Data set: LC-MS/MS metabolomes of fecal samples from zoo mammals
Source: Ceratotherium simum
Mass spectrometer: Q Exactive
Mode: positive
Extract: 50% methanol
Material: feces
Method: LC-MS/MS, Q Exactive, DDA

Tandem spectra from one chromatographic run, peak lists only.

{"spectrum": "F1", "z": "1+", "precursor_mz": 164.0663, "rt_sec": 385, "peakList": [[149.0121,8],[141.0506,7],[131.0017,4],[123.9547,3],[123.0402,19],[121.9578,4],[118.0348,34],[115.0865,14],[105.0335,7],[100.0242,100],[82.0137,20]]}

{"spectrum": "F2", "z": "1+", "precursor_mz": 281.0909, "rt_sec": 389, "peakList": [[240.0653,11],[235.0600,11],[217.0495,100],[199.0389,40],[189.0547,3],[102.9703,3],[84.9597,17]]}

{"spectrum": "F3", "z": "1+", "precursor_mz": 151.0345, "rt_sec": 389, "peakList": [[151.0351,4],[146.0297,8],[138.9801,6],[133.9745,7],[131.0728,7],[128.0192,40],[119.0635,100],[119.0365,8],[118.0348,10],[117.0617,7],[115.9641,10],[113.9637,4],[113.0710,40],[111.0203,36],[110.0088,8],[109.9587,7],[108.0562,37],[105.0260,9],[105.0033,7],[100.0243,34],[97.0097,21],[96.0206,20],[95.0856,4],[88.0043,29],[87.0042,7],[82.0139,4],[78.9991,4],[68.9428,4]]}

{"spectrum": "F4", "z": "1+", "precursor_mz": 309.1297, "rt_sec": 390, "peakList": [[309.1309,100],[243.9205,5],[238.9157,10],[222.9056,3],[221.9066,16],[220.9064,39],[203.8961,5],[202.8955,14],[137.0684,5],[127.0233,2],[95.0854,2],[94.9861,2]]}

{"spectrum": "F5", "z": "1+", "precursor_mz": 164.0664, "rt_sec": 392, "peakList": [[149.0121,9],[141.0509,7],[132.0493,4],[131.0015,4],[123.9547,2],[123.0402,17],[121.9577,4],[118.0349,34],[115.0866,16],[105.0334,7],[100.0243,100],[82.0138,20]]}

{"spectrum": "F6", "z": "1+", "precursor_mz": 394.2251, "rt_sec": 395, "peakList": [[394.2192,7],[371.2107,100],[361.0502,5],[353.1997,73],[335.1867,7],[275.1156,10],[261.1005,23],[257.1048,35],[250.1106,6],[245.1067,46],[243.0904,34],[227.0957,60],[209.0848,6],[203.0585,10]]}

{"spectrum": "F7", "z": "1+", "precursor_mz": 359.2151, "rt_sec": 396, "peakList": [[359.2163,100],[283.9365,3],[245.1133,5],[231.0964,20],[221.9957,13],[221.0420,6],[217.0491,7],[189.8552,3],[146.0136,3],[78.1127,3]]}

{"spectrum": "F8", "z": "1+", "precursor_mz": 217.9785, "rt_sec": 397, "peakList": [[195.0719,13],[195.0180,12],[177.0070,41],[176.9719,11],[176.9529,16],[175.9806,2],[172.0281,6],[171.9475,7],[167.0227,14],[153.9368,100],[152.9642,14],[151.9408,2],[149.0121,60],[138.1279,8],[135.9262,58],[134.9532,7],[133.9297,2],[131.0016,23],[125.9537,2],[81.0004,13]]}

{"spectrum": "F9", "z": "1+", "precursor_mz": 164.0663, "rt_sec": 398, "peakList": [[149.0121,6],[141.0508,7],[131.0012,3],[123.9543,3],[123.0402,16],[121.9577,4],[118.0349,32],[115.0866,14],[105.0335,8],[100.0243,100],[82.0137,21]]}

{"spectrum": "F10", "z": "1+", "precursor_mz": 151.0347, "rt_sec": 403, "peakList": [[146.0301,6],[138.9801,8],[133.9744,7],[131.0719,3],[128.0192,41],[120.0255,3],[119.0635,100],[119.0365,7],[118.0350,8],[117.0613,3],[115.9642,14],[113.9636,12],[113.0709,37],[111.0202,69],[110.0201,4],[110.0088,6],[109.9589,6],[108.0562,43],[105.0034,7],[100.0242,24],[99.0138,3],[97.0096,31],[96.0205,12],[88.0759,3],[88.0042,45],[87.0040,18],[82.0136,6],[78.9992,7]]}

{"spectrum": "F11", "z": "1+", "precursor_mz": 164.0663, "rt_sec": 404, "peakList": [[149.0120,4],[141.0505,6],[131.0015,2],[123.9548,3],[123.0402,18],[121.9578,5],[118.0349,34],[115.0867,11],[105.0335,8],[100.0243,100],[82.0138,18]]}

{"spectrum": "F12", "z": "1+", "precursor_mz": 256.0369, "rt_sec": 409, "peakList": [[233.0221,34],[232.9845,4],[232.0252,4],[228.0432,5],[222.0302,3],[215.0113,61],[214.9730,7],[212.0478,6],[209.0530,15],[205.0271,14],[191.0413,3],[191.0126,5],[189.0321,47],[187.0162,61],[173.0005,5],[171.0213,92],[170.0245,20],[113.0709,100],[99.0166,3],[80.9118,3],[56.0661,3]]}

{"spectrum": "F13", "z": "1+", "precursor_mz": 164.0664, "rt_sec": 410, "peakList": [[149.0120,6],[141.0507,7],[132.0493,2],[131.0014,2],[123.0402,16],[121.9578,3],[118.0349,30],[115.0867,11],[105.0334,7],[100.0243,100],[82.0138,20]]}

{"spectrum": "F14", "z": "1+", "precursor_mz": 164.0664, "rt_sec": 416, "peakList": [[149.0120,9],[141.0506,8],[132.0495,3],[131.0014,4],[123.0403,19],[121.9575,4],[118.0349,32],[115.0866,19],[105.0334,9],[100.0243,100],[82.0138,20]]}

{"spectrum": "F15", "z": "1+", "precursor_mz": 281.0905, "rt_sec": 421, "peakList": [[240.0654,13],[235.0602,9],[217.0495,100],[199.0389,37],[189.0545,3],[102.9704,3],[84.9597,15]]}

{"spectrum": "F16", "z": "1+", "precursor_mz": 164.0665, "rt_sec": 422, "peakList": [[149.0120,5],[141.0507,6],[131.0016,2],[123.0403,19],[121.9577,3],[118.0349,33],[115.0867,12],[105.0335,7],[100.0243,100],[82.0138,20]]}

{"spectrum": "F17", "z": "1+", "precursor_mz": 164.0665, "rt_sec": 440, "peakList": [[149.0123,5],[141.0507,9],[132.0492,2],[123.0402,19],[121.9577,2],[118.0349,31],[115.0866,11],[106.0368,3],[105.0336,14],[100.0243,100],[82.0138,18]]}

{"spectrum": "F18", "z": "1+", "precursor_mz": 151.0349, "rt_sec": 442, "peakList": [[146.0299,3],[138.9802,10],[133.9747,13],[131.9742,6],[128.0192,14],[120.0257,7],[119.0635,51],[118.0347,4],[116.9717,3],[115.9640,17],[113.9637,11],[113.0709,18],[111.0202,100],[110.0586,4],[110.0201,12],[108.0562,22],[105.0259,4],[100.0242,12],[98.0133,2],[97.0095,45],[96.0206,6],[96.0093,3],[88.0042,77],[87.0041,23],[78.9988,10]]}

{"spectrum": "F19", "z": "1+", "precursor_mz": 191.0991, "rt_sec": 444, "peakList": [[188.8393,3],[167.9633,16],[149.9531,31],[149.0234,13],[140.9512,12],[128.9518,3],[128.0193,19],[126.9724,3],[110.0089,3],[108.9044,3],[105.9630,100],[86.0788,2]]}

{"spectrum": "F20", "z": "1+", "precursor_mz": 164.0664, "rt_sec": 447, "peakList": [[149.0117,4],[141.0505,8],[131.0017,2],[123.0403,20],[121.9576,3],[118.0349,36],[115.0868,9],[105.0335,13],[100.0243,100],[82.0138,22]]}

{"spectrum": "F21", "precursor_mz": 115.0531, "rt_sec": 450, "peakList": [[87.0916,66],[58.0654,100],[56.0498,12]]}

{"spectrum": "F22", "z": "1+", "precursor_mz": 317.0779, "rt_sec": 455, "peakList": [[294.0623,15],[276.0527,46],[271.0474,24],[253.8614,5],[253.0368,26],[238.0000,33],[222.8679,5],[221.0688,4],[219.9897,100],[214.9846,22],[196.9741,41],[80.9477,6]]}

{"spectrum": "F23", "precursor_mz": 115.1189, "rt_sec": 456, "peakList": [[87.0917,67],[58.0654,100],[56.0498,13]]}

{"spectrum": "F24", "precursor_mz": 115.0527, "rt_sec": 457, "peakList": [[87.0916,67],[58.0654,100],[56.0498,13]]}

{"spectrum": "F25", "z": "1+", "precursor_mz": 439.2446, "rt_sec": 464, "peakList": [[398.2044,29],[397.1989,72],[373.1877,25],[357.1945,9],[357.1472,94],[355.1781,12],[339.1815,33],[337.1665,22],[335.1504,9],[312.1085,9],[299.1150,51],[289.0943,27],[285.0994,9],[271.0834,100],[243.0521,8],[241.0739,9],[227.0572,9],[217.0533,8],[217.0360,10],[215.0577,42],[213.0423,17],[212.0214,8],[203.0210,48],[199.0260,20],[189.0054,66],[185.0107,29],[174.9899,15],[170.9952,12]]}

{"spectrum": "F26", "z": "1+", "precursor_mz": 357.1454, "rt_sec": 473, "peakList": [[357.1474,21],[310.8996,48],[304.9526,18],[292.9133,54],[251.8661,24],[244.8911,20],[239.8862,21],[113.0708,100],[106.9771,13],[105.0218,11],[82.0551,10],[76.9285,12],[68.9810,11]]}

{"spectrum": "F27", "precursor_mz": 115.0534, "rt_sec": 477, "peakList": [[87.0916,70],[58.0654,100],[56.0498,13]]}

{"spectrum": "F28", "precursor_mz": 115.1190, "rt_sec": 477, "peakList": [[87.0916,65],[58.0654,100],[56.0498,13]]}

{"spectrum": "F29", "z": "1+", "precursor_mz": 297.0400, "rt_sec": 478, "peakList": [[274.0251,15],[256.2630,4],[256.0374,12],[256.0138,3],[251.0347,5],[233.9001,2],[233.0217,46],[230.0352,6],[229.0270,5],[228.0414,2],[228.0196,36],[215.0111,100],[212.0476,8],[205.0273,9],[201.0717,21],[189.0320,29],[187.0164,35],[186.0085,3],[171.0214,51],[170.0251,3],[113.0709,79],[85.0761,2]]}

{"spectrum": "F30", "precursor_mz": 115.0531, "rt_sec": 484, "peakList": [[87.0916,66],[58.0654,100],[56.0498,13]]}

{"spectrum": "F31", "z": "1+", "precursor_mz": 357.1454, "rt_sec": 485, "peakList": [[310.9014,12],[304.9504,14],[281.3449,12],[251.8665,12],[113.0706,100],[96.9331,10],[80.9479,14],[61.9047,10],[50.0038,9]]}

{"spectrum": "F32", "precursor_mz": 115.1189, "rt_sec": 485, "peakList": [[87.0916,63],[58.0654,100],[56.0498,12]]}

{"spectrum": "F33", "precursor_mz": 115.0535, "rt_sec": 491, "peakList": [[87.0917,66],[58.0654,100],[56.0498,13]]}

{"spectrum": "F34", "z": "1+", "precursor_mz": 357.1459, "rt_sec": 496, "peakList": [[292.1035,27],[125.9061,22],[113.0710,100],[77.9403,20],[68.0455,22],[50.0305,18]]}

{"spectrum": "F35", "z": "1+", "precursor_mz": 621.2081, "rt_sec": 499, "peakList": [[494.3213,4],[453.2969,100]]}

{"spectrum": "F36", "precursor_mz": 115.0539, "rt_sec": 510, "peakList": [[87.0916,66],[58.0654,100],[56.0498,15]]}

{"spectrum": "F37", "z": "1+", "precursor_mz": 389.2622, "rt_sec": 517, "peakList": [[389.2632,100],[327.2617,6],[184.8890,11],[120.9871,42],[119.1545,2],[118.1319,2],[102.9771,2],[62.9819,11]]}

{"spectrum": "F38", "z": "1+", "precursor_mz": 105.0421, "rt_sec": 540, "peakList": [[105.0447,13],[64.0184,13],[64.0158,100],[55.0182,9]]}

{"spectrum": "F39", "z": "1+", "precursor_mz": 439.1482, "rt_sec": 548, "peakList": [[371.1626,100],[357.1471,40],[89.0595,4],[53.0254,3]]}

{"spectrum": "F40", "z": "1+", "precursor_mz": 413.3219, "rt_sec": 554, "peakList": [[413.3236,100],[372.1677,11],[371.1625,14],[350.8557,1]]}

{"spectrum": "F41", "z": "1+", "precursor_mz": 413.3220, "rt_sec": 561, "peakList": [[413.3237,100],[372.1650,14],[371.1622,23],[173.3545,1],[107.8030,1],[95.1612,1],[65.3764,1],[63.5207,1],[59.2445,1],[53.1101,1]]}

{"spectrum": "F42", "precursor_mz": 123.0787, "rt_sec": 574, "peakList": [[123.0787,5],[95.0603,3],[82.0525,100],[81.0447,7],[54.0342,2]]}

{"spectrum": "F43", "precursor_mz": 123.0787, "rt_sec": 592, "peakList": [[123.0787,5],[95.0603,2],[82.0525,100],[81.0447,6]]}

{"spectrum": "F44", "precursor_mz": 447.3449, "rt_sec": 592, "peakList": [[311.1239,6],[289.3315,5],[226.9505,21],[217.0904,5],[175.9543,21],[174.9383,27],[158.9643,91],[107.9668,60],[106.9505,46],[90.9765,100],[67.9620,4]]}

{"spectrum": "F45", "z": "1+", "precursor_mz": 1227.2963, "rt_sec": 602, "peakList": [[1227.3000,100],[1142.5720,7],[226.9508,13],[142.0531,5],[128.8342,5],[121.1464,5]]}

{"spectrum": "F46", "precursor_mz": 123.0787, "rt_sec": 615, "peakList": [[123.0802,5],[95.0604,3],[83.0603,2],[82.0525,100],[81.0447,5]]}

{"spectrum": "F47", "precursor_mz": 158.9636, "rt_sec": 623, "peakList": [[132.0556,15],[118.0400,10],[91.0292,2],[90.9766,100]]}

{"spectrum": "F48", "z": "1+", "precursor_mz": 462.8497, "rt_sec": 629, "peakList": [[366.7962,8],[331.7759,7],[158.9641,64],[122.9243,12],[90.9766,100]]}

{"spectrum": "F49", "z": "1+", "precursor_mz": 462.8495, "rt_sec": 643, "peakList": [[442.1164,5],[158.9641,59],[122.9245,19],[94.0128,4],[90.9766,100]]}

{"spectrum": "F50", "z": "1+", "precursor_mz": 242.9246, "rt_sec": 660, "peakList": [[220.1193,38],[202.1083,100],[201.2262,4],[186.2216,4],[179.0930,26],[161.0823,45],[142.1595,5],[111.8701,3],[106.9507,43],[71.0855,4],[57.0703,4]]}

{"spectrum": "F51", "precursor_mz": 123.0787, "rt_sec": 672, "peakList": [[123.0799,5],[82.0525,100],[81.0447,4]]}
